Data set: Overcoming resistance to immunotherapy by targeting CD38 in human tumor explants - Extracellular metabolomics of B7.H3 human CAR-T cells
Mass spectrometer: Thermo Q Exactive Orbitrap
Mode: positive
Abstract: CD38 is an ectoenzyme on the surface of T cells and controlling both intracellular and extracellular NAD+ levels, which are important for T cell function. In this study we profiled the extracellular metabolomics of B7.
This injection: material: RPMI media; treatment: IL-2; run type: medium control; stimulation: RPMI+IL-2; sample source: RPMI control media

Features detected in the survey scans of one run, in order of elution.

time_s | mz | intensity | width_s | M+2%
1089 | 346.851 | 3.3e5 | 10 | -
1089 | 352.846 | 3.2e5 | 10 | -
1089 | 680.768 | 2.8e5 | 12 | -
1089 | 160.894 | 2.8e5 | 3 | -
1089 | 458.811 | 2.5e5 | 8 | -
1089 | 724.733 | 2.4e5 | 8 | -
1089 | 706.697 | 2.3e5 | 5 | -
1090 | 350.848 | 2.2e6 | 10 | -
1090 | 434.831 | 1.4e6 | 10 | -
1090 | 496.831 | 7.8e5 | 10 | -
1090 | 534.761 | 7.3e5 | 8 | -
1090 | 600.733 | 5.5e5 | 10 | -
1090 | 240.886 | 5.4e5 | 12 | -
1090 | 578.751 | 3.9e5 | 9 | -
1090 | 160.894 | 3.7e5 | 7 | -
1090 | 640.750 | 3.4e5 | 9 | -
1090 | 702.751 | 3.4e5 | 9 | -
1090 | 618.769 | 3.1e5 | 9 | -
1090 | 662.733 | 2.9e5 | 8 | -
1090 | 160.907 | 2.5e5 | 16 | -
1091 | 428.797 | 2.1e6 | 10 | -
1091 | 494.769 | 1.7e6 | 10 | -
1091 | 144.923 | 9.3e5 | 8 | -
1091 | 450.805 | 8.1e5 | 12 | -
1091 | 80.954 | 7.3e5 | 19 | -
1091 | 328.866 | 6.1e5 | 12 | -
1091 | 596.788 | 4.6e5 | 9 | -
1091 | 512.805 | 4.5e5 | 13 | -
1091 | 534.787 | 4.2e5 | 9 | -
1091 | 244.884 | 3.6e5 | 14 | -
1091 | 556.769 | 3.5e5 | 12 | -
1091 | 616.706 | 3.2e5 | 9 | -
1091 | 496.767 | 3.1e5 | 9 | -
1091 | 138.920 | 2.8e5 | 20 | -
1091 | 144.974 | 2.5e5 | 15 | -
1091 | 594.725 | 2.3e5 | 10 | -
1092 | 388.804 | 2.8e6 | 10 | 22
1092 | 202.892 | 1.1e6 | 14 | -
1092 | 404.778 | 1.0e6 | 15 | -
1092 | 144.922 | 6.6e5 | 5 | -
